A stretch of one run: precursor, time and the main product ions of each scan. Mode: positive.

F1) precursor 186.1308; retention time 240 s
79.0183(6)
94.0328(6)
107.0528(3)
121.0700(4)
127.0909(10)
145.1029(25)
153.0950(5)
158.1405(5)
163.0026(4)
163.0743(5)
163.1149(100)
163.9424(4)
164.0667(5)
164.1140(11)
166.9853(5)
174.1931(3)
181.1238(62)
186.1293(28)

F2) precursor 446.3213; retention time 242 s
89.0565(9)
131.0818(9)
135.0840(12)
161.1322(16)
178.0761(11)
180.1046(9)
219.1212(8)
231.0506(9)
235.0550(9)
247.1254(12)
269.1291(8)
298.9226(8)
308.1949(8)
328.8513(8)
331.2130(9)
353.0332(8)
368.1580(8)
426.3004(13)
428.3141(100)
429.3159(14)
430.3337(15)
446.3241(15)

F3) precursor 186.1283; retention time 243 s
75.0243(26)
79.0181(4)
93.0362(7)
93.0723(6)
99.0636(4)
107.0495(4)
116.9674(4)
117.0728(4)
127.0937(28)
132.9683(5)
143.9978(4)
145.1040(24)
163.0936(7)
163.1153(100)
164.1138(9)
165.1156(4)
165.1487(7)
166.9619(6)
181.1244(37)
186.1301(26)

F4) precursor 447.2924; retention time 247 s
89.0597(5)
144.0523(5)
173.0006(5)
178.8385(7)
186.9621(7)
186.9875(7)
241.1095(5)
271.2064(7)
300.9361(7)
337.1506(6)
343.0573(5)
365.2193(5)
388.7782(5)
395.9388(7)
406.0875(6)
420.4395(5)
427.1477(5)
428.3037(23)
429.3192(11)
430.3192(7)
445.2458(11)
447.2936(100)

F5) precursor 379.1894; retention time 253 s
113.0235(5)
171.1401(8)
178.1321(6)
202.1291(7)
205.0793(3)
205.1102(4)
227.2016(4)
229.9189(3)
245.9361(6)
289.1397(5)
297.0520(4)
344.6748(7)
349.2237(6)
377.1255(4)
379.1888(100)

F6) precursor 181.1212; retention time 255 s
97.9654(5)
135.1143(12)
139.0751(13)
145.0984(6)
153.1273(9)
163.1182(9)
181.1236(100)

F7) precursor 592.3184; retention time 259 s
120.0954(10)
128.0585(9)
135.1138(10)
176.0136(12)
180.0934(9)
193.1233(13)
255.1502(16)
271.1459(11)
299.1390(52)
300.1474(13)
324.9980(9)
336.9688(11)
357.2353(9)
376.8317(9)
393.2004(10)
466.2284(100)
467.2351(17)
476.2094(10)
542.9919(10)
565.9744(9)
589.3414(11)
592.3226(61)

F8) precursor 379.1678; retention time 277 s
109.0243(6)
111.0617(7)
134.9666(7)
149.0616(9)
152.9523(10)
169.1250(6)
173.1312(6)
181.0970(6)
207.0167(6)
227.1950(5)
245.1001(6)
301.1991(6)
321.1296(6)
337.9857(7)
354.1027(7)
357.0512(7)
358.0082(7)
361.1962(10)
363.3127(7)
377.2094(9)
377.6654(6)
379.1725(100)

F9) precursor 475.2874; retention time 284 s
79.0562(12)
93.0675(8)
137.0568(8)
165.0953(5)
175.1328(5)
187.0902(6)
190.0464(6)
210.8636(5)
237.0142(6)
237.0732(7)
259.1504(8)
271.9286(5)
351.2236(7)
359.0051(5)
422.2735(10)
427.5254(8)
429.2840(7)
447.3131(9)
455.1828(5)
472.3492(9)
473.1912(15)
475.2848(100)

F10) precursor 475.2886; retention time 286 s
215.1083(6)
273.8790(5)
281.8769(5)
306.1624(5)
308.6698(7)
349.9582(6)
375.9642(6)
385.2389(8)
399.2071(5)
401.2199(5)
406.1073(6)
408.8527(6)
413.2689(6)
414.3242(4)
417.2592(5)
428.1259(5)
429.2813(8)
430.0793(7)
431.1745(6)
468.0570(5)
473.2053(7)
475.2880(100)

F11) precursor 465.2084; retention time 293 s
101.0604(17)
115.0406(13)
131.0864(18)
139.0737(8)
153.1253(9)
179.1416(8)
209.0789(8)
209.1473(8)
273.1559(9)
301.1436(11)
318.0394(9)
323.1318(10)
335.1714(12)
386.2423(9)
399.1774(9)
407.1932(12)
423.4091(10)
426.8914(8)
444.0996(15)
454.2465(9)
458.8814(10)
465.2106(100)

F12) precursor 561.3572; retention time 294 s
114.9173(8)
128.9494(10)
131.0841(19)
135.0804(11)
161.0854(11)
180.1036(10)
208.1487(8)
223.9817(11)
309.2298(11)
389.2366(10)
421.2305(10)
438.8489(11)
471.0357(10)
478.5541(8)
496.9772(11)
504.2564(9)
517.0410(10)
519.0568(8)
532.2657(13)
542.3969(10)
545.3148(9)
561.3596(100)

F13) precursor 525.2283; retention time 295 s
95.0842(26)
117.0723(30)
141.0967(26)
161.1370(24)
197.1278(28)
203.1439(100)
205.1575(28)
285.1414(47)
308.2814(30)
327.2096(37)
347.1542(26)
347.2351(29)
383.1740(27)
405.1809(72)
407.2031(26)
408.2199(30)
465.2076(30)
469.2224(33)
470.3364(25)
480.0372(25)
523.2426(58)
523.3232(33)

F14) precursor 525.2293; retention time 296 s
81.0695(42)
99.0790(33)
149.0209(90)
154.1322(46)
159.1121(37)
161.0966(70)
195.0318(34)
197.0282(48)
281.1787(39)
317.2051(48)
337.2697(34)
341.1096(37)
357.1977(48)
392.1522(46)
405.1823(76)
438.7512(64)
465.2239(100)
497.0823(34)
500.0612(34)
507.3749(34)
523.2322(58)
523.3026(37)

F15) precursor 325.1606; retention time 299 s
123.1138(16)
125.1297(5)
127.0400(10)
175.0003(10)
181.0159(5)
183.1346(6)
211.0001(8)
213.1191(6)
215.0291(4)
225.1120(6)
250.9965(13)
251.1138(8)
263.1567(9)
265.1367(10)
291.1530(5)
310.8651(11)
323.1928(8)
325.1584(100)

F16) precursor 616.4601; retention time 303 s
186.9626(32)
225.9313(48)
227.9283(43)
232.9205(39)
245.9381(100)
246.9206(83)
247.9330(56)
248.9187(42)
267.9385(37)
269.9377(50)
285.9514(35)
287.9518(45)
289.9425(35)
290.9318(36)
309.9492(42)
349.9715(46)
393.9725(67)
475.9963(45)
477.9967(39)
540.0169(73)
558.0188(31)
616.4538(71)

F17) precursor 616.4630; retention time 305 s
144.9856(29)
175.1301(48)
185.9505(38)
212.9147(43)
227.9261(47)
244.9228(31)
245.9378(88)
246.9227(68)
247.9291(46)
248.9180(28)
267.9439(64)
269.9348(37)
287.9428(49)
290.9338(32)
291.9388(31)
331.9542(75)
351.9680(53)
393.9734(69)
413.9790(38)
477.9969(51)
540.0072(100)
616.4702(92)

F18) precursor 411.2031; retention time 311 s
122.0204(8)
136.9346(8)
137.1306(10)
142.9546(11)
147.0097(9)
149.0935(8)
150.1347(10)
199.9940(11)
218.9120(9)
229.1263(11)
231.1355(9)
343.0471(10)
344.1355(11)
351.1698(11)
352.1849(11)
364.1551(8)
365.1282(10)
375.3211(10)
392.1280(11)
399.2223(9)
409.2198(16)
411.2016(100)

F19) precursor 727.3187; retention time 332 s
119.0834(11)
133.0804(11)
141.0780(11)
145.0991(14)
147.1129(10)
155.0915(12)
211.1516(13)
226.1445(9)
245.0955(10)
283.1950(10)
405.0974(9)
427.2045(12)
435.2527(12)
485.2431(12)
665.3207(22)
666.3122(14)
667.3040(37)
703.2928(16)
705.3218(19)
706.3915(12)
725.3465(52)
727.3195(100)

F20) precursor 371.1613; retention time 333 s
91.0500(10)
123.1236(8)
140.9997(9)
250.9327(9)
252.1701(11)
272.1501(10)
307.1260(9)
321.8202(6)
345.2906(6)
345.8663(11)
346.2088(7)
348.8141(11)
351.0702(7)
355.2323(11)
369.1516(7)
371.1644(100)

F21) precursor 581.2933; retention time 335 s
105.0944(9)
119.0885(10)
135.1168(11)
160.1242(10)
201.1634(20)
257.1433(11)
262.1856(16)
341.2026(17)
343.1880(9)
402.2289(9)
403.2113(24)
461.2463(24)
462.2524(16)
463.2278(17)
464.2262(10)
497.6890(10)
501.2652(15)
521.2656(18)
523.2448(15)
547.1941(10)
579.3913(11)
581.2983(100)

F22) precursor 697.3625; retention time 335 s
117.0681(9)
133.0861(14)
141.0182(8)
149.0212(8)
215.0362(7)
255.0688(9)
256.1614(7)
335.1653(10)
350.1784(13)
354.1978(8)
357.1455(31)
359.2547(8)
370.1037(7)
371.1619(100)
372.1672(28)
387.1672(9)
390.1532(11)
401.0213(7)
405.1034(7)
671.3575(11)
674.3040(10)
683.4589(7)

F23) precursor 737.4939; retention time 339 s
101.0928(2)
159.1214(3)
205.1643(3)
207.1130(3)
219.1322(2)
230.0044(3)
268.1387(2)
271.1188(3)
276.8470(2)
294.1927(2)
297.1734(3)
314.2572(4)
535.1583(2)
614.7570(3)
619.3018(3)
657.2900(3)
681.2999(3)
733.5474(3)
734.3718(3)
734.5441(3)
735.3787(3)
737.5002(100)

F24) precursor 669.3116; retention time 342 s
143.0793(7)
171.1184(11)
185.1380(9)
206.9812(8)
226.0969(8)
227.1816(7)
327.2075(14)
347.2063(7)
427.7475(8)
429.2220(15)
488.2388(10)
547.2385(8)
547.2841(17)
549.2689(18)
607.3046(20)
608.3171(15)
609.2906(17)
610.2933(13)
622.0123(9)
625.2311(8)
667.3292(94)
669.3138(100)

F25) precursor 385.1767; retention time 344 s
83.0492(9)
147.1126(9)
148.1196(7)
342.2352(6)
343.2130(11)
359.1777(6)
360.2227(11)
385.1810(100)

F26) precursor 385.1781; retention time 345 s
93.0666(5)
95.0859(4)
103.0734(4)
212.0083(7)
233.1512(4)
245.9997(6)
249.0072(4)
300.1650(5)
309.1954(4)
325.2025(8)
351.1882(4)
360.2057(5)
367.1433(6)
369.3132(4)
383.2713(4)
385.1808(100)

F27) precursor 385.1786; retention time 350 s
179.1839(5)
267.1894(6)
273.1698(5)
280.1995(10)
342.2263(6)
359.2232(4)
360.2280(7)
383.1652(7)
383.2543(10)
385.1771(100)

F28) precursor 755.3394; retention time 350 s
147.1104(16)
162.1359(12)
201.1029(11)
253.1914(26)
262.1377(12)
313.2131(28)
367.2550(13)
386.1479(12)
513.2686(18)
533.0011(11)
576.2734(16)
588.2473(12)
633.3322(46)
635.2969(25)
636.3074(16)
637.3308(12)
677.6684(11)
693.3500(39)
694.3516(11)
695.3214(38)
753.0714(11)
753.3641(100)

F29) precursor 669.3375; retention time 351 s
95.0866(24)
157.0972(24)
171.1194(26)
185.1309(19)
227.1744(79)
251.0957(18)
265.1685(24)
285.2263(22)
309.1934(40)
327.2053(21)
345.2097(31)
369.2044(27)
379.2198(22)
429.2211(31)
490.2575(20)
547.2981(51)
549.2792(37)
607.3084(70)
609.2339(19)
609.3001(68)
610.2929(28)
667.3304(100)

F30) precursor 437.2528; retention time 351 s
83.0075(8)
95.0857(12)
135.1208(10)
149.1288(9)
177.1677(31)
210.2055(8)
243.0756(7)
257.1532(7)
271.0669(7)
310.0170(8)
317.2032(12)
319.1864(22)
329.7215(8)
357.2288(8)
377.2277(17)
378.1896(7)
379.2121(43)
383.1443(9)
419.1921(11)
433.1956(10)
435.2342(11)
437.2528(100)

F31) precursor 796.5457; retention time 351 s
117.0847(23)
119.0828(22)
133.0885(29)
141.0149(18)
143.0865(17)
183.1117(24)
209.0251(17)
351.0729(17)
386.1805(19)
430.8593(25)
453.2911(17)
466.2668(19)
466.2950(19)
468.3590(20)
517.0945(20)
619.9165(19)
621.8456(21)
675.3384(19)
713.3340(18)
734.3170(22)
793.4966(27)
796.5463(100)

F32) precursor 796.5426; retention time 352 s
118.0858(5)
155.0691(6)
163.0633(5)
175.1018(6)
175.1382(7)
371.1630(6)
385.1649(6)
433.2573(7)
451.2857(5)
454.3027(14)
476.2816(6)
483.3493(6)
486.3027(5)
511.2260(5)
591.9793(6)
750.9621(8)
757.7693(7)
775.7641(7)
793.4794(5)
793.9937(5)
794.4271(9)
796.5527(100)

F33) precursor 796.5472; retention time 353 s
115.0420(4)
177.1207(5)
185.0949(4)
194.8070(4)
269.9184(4)
282.1934(4)
282.2837(5)
325.1574(4)
371.1559(7)
476.2628(5)
525.3221(4)
545.9082(6)
555.2993(4)
585.3396(4)
669.3326(4)
738.5137(4)
762.8369(5)
768.9453(5)
781.2952(6)
792.5879(7)
794.4760(4)
796.5513(100)

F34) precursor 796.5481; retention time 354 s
89.0613(5)
301.1474(4)
371.1625(6)
387.2054(4)
411.1845(4)
434.2685(6)
454.2995(9)
481.3232(5)
487.1983(5)
541.3438(5)
551.3318(5)
641.3549(5)
643.1760(5)
650.2617(4)
658.5608(5)
731.3390(6)
747.4520(5)
792.5591(10)
793.3625(8)
793.5394(6)
794.5750(5)
796.5486(100)

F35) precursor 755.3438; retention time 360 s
129.0663(9)
253.1945(18)
368.7259(9)
395.2271(8)
396.2211(10)
439.2292(8)
439.2511(10)
448.2373(9)
454.2792(9)
572.2997(9)
573.2282(10)
577.2351(7)
634.3367(8)
635.3081(16)
636.3133(10)
693.3429(14)
695.3274(41)
732.7283(8)
752.3397(9)
753.3773(36)
753.4988(29)
755.3513(100)

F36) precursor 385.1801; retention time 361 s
91.0551(6)
109.0603(7)
109.1002(8)
133.0643(9)
148.0954(7)
150.0835(8)
161.1355(10)
225.1640(6)
251.1334(5)
295.1349(7)
323.1928(6)
342.2132(6)
385.1773(100)

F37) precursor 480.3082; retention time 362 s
83.0847(6)
103.0717(5)
115.1077(6)
122.9644(6)
155.0126(9)
164.1534(6)
197.0226(5)
209.0896(5)
216.0669(9)
259.9334(10)
295.0419(8)
308.2937(14)
339.2147(6)
339.2926(100)
340.2974(22)
353.2482(8)
385.1766(9)
419.2599(11)
433.1900(6)
456.2096(5)
462.3020(20)
480.3120(63)

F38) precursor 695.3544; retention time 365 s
117.0691(22)
124.0815(16)
145.0985(13)
163.1077(14)
176.1514(12)
193.1202(14)
195.1314(32)
242.1510(14)
291.2415(17)
313.2555(21)
333.1355(15)
355.7319(14)
396.2684(23)
515.2999(32)
517.2722(32)
575.3295(23)
577.2936(19)
635.2928(27)
636.3391(18)
637.3198(70)
693.3993(13)
695.3633(100)

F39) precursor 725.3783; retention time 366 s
89.0551(8)
99.1139(8)
133.0918(9)
187.1513(6)
243.1536(6)
288.9319(6)
299.1141(6)
300.1335(8)
326.2485(7)
385.1273(6)
385.1767(100)
386.1806(37)
387.1862(9)
540.2833(6)
667.3259(8)
721.4572(6)
722.4214(7)
722.4612(11)
723.1335(8)
723.4091(8)
723.4881(7)
725.3828(17)

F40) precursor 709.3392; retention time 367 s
90.0625(8)
132.0871(8)
165.1702(12)
168.1064(9)
171.0229(10)
193.0654(9)
265.1729(12)
312.2335(8)
374.7615(10)
469.2612(8)
470.2700(10)
473.3343(10)
529.2806(27)
531.3395(9)
589.2955(15)
590.2984(18)
629.3580(10)
649.3286(22)
702.0028(10)
705.7462(8)
706.4273(12)
709.3445(100)

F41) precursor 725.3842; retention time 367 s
107.0476(6)
133.0848(11)
155.0692(8)
172.1270(7)
253.1092(8)
297.2438(6)
364.1996(7)
364.2393(9)
365.2693(6)
385.1769(100)
386.1752(14)
387.1700(7)
485.3389(7)
509.2441(10)
523.2608(8)
575.3845(11)
605.3491(7)
667.3479(8)
712.4202(6)
720.4246(8)
721.4739(19)
725.3939(9)

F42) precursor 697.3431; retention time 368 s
133.0855(6)
135.1156(3)
159.1167(3)
161.1344(3)
177.1122(4)
337.2229(3)
355.2251(3)
397.2379(4)
457.2617(8)
517.2743(4)
518.2802(3)
575.3090(3)
577.3010(9)
636.3344(3)
637.3248(16)
638.3320(3)
694.3553(7)
694.5134(3)
694.7817(3)
695.3499(19)
695.4501(3)
697.3444(100)

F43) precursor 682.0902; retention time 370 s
89.0583(42)
102.0673(33)
133.0862(58)
146.0956(39)
175.1555(28)
177.1105(53)
188.0927(32)
199.1239(42)
221.1360(45)
248.2063(34)
254.1482(29)
270.8384(36)
291.2285(30)
333.2110(33)
385.1804(40)
451.2303(43)
613.3404(28)
679.1440(32)
679.4244(34)
680.0845(36)
680.4257(60)
682.0905(100)

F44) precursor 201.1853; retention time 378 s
75.0449(4)
81.0695(7)
83.0456(14)
89.0463(5)
89.0577(10)
93.0680(6)
97.0608(10)
99.1155(5)
117.0883(13)
131.1061(4)
133.9619(6)
145.1228(6)
153.1250(4)
163.1451(5)
201.1826(100)

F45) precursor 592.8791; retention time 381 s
85.0994(13)
89.0596(55)
127.1463(12)
131.0677(12)
133.0838(52)
144.0765(13)
177.1112(62)
209.1180(11)
232.1232(17)
254.1481(22)
265.1595(12)
276.1534(15)
291.2322(18)
521.2866(13)
582.3895(18)
584.3632(11)
584.8635(22)
585.3635(15)
587.3735(11)
590.3898(13)
590.9030(15)
592.8787(100)

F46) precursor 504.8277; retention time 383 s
80.0574(43)
85.0997(73)
87.0450(57)
89.0576(98)
127.1495(65)
133.0828(54)
144.0781(50)
166.0850(47)
177.1115(77)
221.1382(42)
253.1443(56)
291.2276(89)
335.2564(47)
391.1996(48)
433.2456(43)
434.2425(40)
494.3255(43)
495.2632(50)
496.3111(100)
503.2732(45)
503.3015(54)
504.8244(92)

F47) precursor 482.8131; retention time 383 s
127.1478(100)
136.1247(31)
144.0786(38)
165.0891(36)
176.0995(31)
183.0755(31)
185.0760(38)
201.1030(41)
214.1150(31)
221.1358(75)
233.0634(31)
246.1047(35)
254.1443(50)
289.1772(31)
311.2054(39)
407.2081(36)
411.7282(32)
451.2239(34)
454.6994(33)
474.3035(67)
480.2704(44)
481.2725(45)

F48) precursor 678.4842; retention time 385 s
85.0985(5)
89.0583(30)
111.0414(4)
121.0658(5)
133.0851(9)
138.0992(4)
165.0894(6)
175.1495(4)
199.0964(5)
247.2025(14)
273.0672(4)
283.2583(5)
291.2340(27)
433.4584(5)
597.3268(8)
661.4485(16)
661.4882(5)
662.4519(9)
670.0716(5)
675.4610(17)
676.4664(15)
678.4750(100)

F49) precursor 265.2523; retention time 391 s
83.0854(25)
93.0727(7)
95.0773(12)
109.0955(16)
111.0781(8)
111.1126(8)
123.1179(26)
125.0951(10)
135.1138(13)
136.1223(6)
150.1265(9)
151.1423(8)
153.1268(6)
163.1519(22)
165.1620(7)
177.1583(6)
191.1799(5)
205.0796(6)
205.2016(8)
247.2452(23)
248.2404(10)
265.2500(100)

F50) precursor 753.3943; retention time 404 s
121.0617(8)
177.1102(6)
215.1864(8)
255.2154(6)
281.2436(7)
321.2478(7)
325.2792(8)
451.2348(7)
453.2981(9)
457.2076(7)
513.3279(11)
573.3438(15)
574.3367(8)
613.4083(7)
631.3831(6)
634.3798(7)
689.4033(8)
693.3845(25)
694.3713(7)
751.4279(36)
751.5256(25)
753.4031(100)

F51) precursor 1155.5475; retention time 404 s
117.0672(7)
157.1015(7)
159.1126(15)
161.1274(8)
530.2935(9)
622.0049(9)
622.0535(8)
687.1537(7)
761.6440(8)
795.4279(8)
815.2867(7)
841.0696(8)
973.4930(12)
985.4907(9)
1033.5303(10)
1036.5330(13)
1093.5425(19)
1094.5702(9)
1095.5544(11)
1096.5344(15)
1153.5782(34)
1155.5638(100)

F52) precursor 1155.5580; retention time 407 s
131.0653(8)
187.1064(7)
199.1464(12)
229.1872(8)
286.1406(9)
538.9493(8)
583.1833(7)
692.7146(10)
745.6664(9)
855.4389(15)
913.4969(8)
915.4639(18)
975.4830(9)
1035.5194(14)
1037.5172(7)
1093.4391(9)
1095.5369(22)
1117.5524(8)
1151.5784(23)
1153.5042(10)
1153.5803(36)
1155.5579(100)

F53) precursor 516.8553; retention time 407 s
89.0589(84)
133.0882(78)
155.1001(33)
166.0902(48)
177.1028(44)
209.9645(42)
210.1122(53)
254.1429(51)
259.2549(35)
261.8993(35)
271.2937(35)
299.2388(33)
325.2750(35)
333.1963(33)
337.2684(34)
377.3183(36)
417.2305(56)
505.8683(35)
508.3180(45)
508.3545(58)
508.8498(100)
516.8581(58)

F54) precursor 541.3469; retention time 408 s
89.0615(17)
117.0583(10)
166.0709(7)
177.1134(9)
184.0708(8)
187.0961(11)
188.1021(8)
219.1292(9)
231.2061(8)
256.1389(10)
265.1410(8)
276.1518(10)
287.1784(9)
431.3448(10)
478.2901(9)
497.2987(9)
530.3549(26)
530.8530(27)
533.6476(9)
538.2750(9)
539.3781(22)
541.3477(100)

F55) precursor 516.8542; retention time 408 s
85.1031(18)
89.0600(100)
97.0983(23)
133.0871(22)
135.1155(15)
144.0740(18)
166.0905(31)
172.0127(18)
184.2089(14)
188.1097(16)
214.1186(16)
276.1605(24)
333.1752(14)
333.2141(14)
345.2447(24)
377.2145(39)
380.1468(17)
417.2293(15)
418.2484(18)
441.3101(17)
473.3284(15)
508.3444(65)

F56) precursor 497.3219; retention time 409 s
89.0600(18)
124.0789(9)
133.0871(7)
155.1091(6)
177.1123(8)
188.1025(9)
203.1323(6)
232.1308(11)
233.2268(6)
243.1550(6)
271.2622(7)
284.1942(6)
345.2273(6)
375.2414(10)
377.2126(6)
435.2752(30)
443.3116(6)
486.3295(6)
486.8243(9)
494.3065(6)
495.2967(98)
497.3253(100)

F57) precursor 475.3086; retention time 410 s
89.0592(15)
107.0663(8)
111.1180(4)
124.0808(4)
133.0854(26)
166.0914(6)
177.1099(9)
188.1017(13)
210.1145(14)
221.1356(6)
233.2291(8)
251.0473(11)
307.1120(15)
308.1086(5)
329.1778(4)
363.1671(7)
373.2183(5)
373.7127(5)
419.2343(11)
464.3219(8)
473.3463(7)
475.3067(100)

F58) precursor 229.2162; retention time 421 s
75.0441(5)
81.0687(8)
83.0818(9)
85.1006(4)
86.0982(6)
89.0568(16)
97.0655(13)
97.0977(7)
103.0780(10)
107.0643(10)
109.0980(12)
111.1144(6)
117.0952(8)
145.1287(5)
167.1469(5)
187.1635(9)
211.1688(6)
229.2167(100)

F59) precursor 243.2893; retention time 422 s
85.1028(100)
123.1184(70)
145.0113(42)

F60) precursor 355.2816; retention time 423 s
83.0872(4)
96.0141(2)
111.0585(2)
117.0727(3)
129.0723(2)
131.0898(2)
133.0687(2)
147.0769(4)
147.1283(2)
148.0724(2)
207.0982(2)
217.1233(2)
259.0438(2)
285.2586(2)
293.0240(2)
299.1255(2)
312.8349(2)
331.3020(11)
332.3213(3)
333.3017(2)
350.3080(2)
355.2837(100)

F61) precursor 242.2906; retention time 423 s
85.0480(94)
85.1012(77)
113.1336(97)
127.1486(81)
221.8818(100)
225.1102(87)

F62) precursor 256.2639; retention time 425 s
85.1002(4)
88.0746(10)
117.0559(6)
192.1863(5)
197.1197(6)
239.1484(5)
239.2007(3)
256.2659(100)

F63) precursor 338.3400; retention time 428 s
83.0856(100)
95.0811(42)
109.0993(53)
121.0652(42)
125.0977(56)
128.1104(59)
165.1661(41)
226.2180(49)
237.1384(27)
279.2662(42)
321.2809(56)
321.3159(76)
322.3263(34)

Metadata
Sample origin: Homo sapiens
MS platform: maXis impact HD
Study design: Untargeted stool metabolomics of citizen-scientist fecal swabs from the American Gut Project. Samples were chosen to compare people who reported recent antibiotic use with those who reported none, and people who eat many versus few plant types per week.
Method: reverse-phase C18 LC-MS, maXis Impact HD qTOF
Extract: 90% ethanol-water
Material: stool (fecal swab)
Data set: American Gut Phase 1 - Metabolomics
Tags: human, stool, fecal, metabolome
Accession: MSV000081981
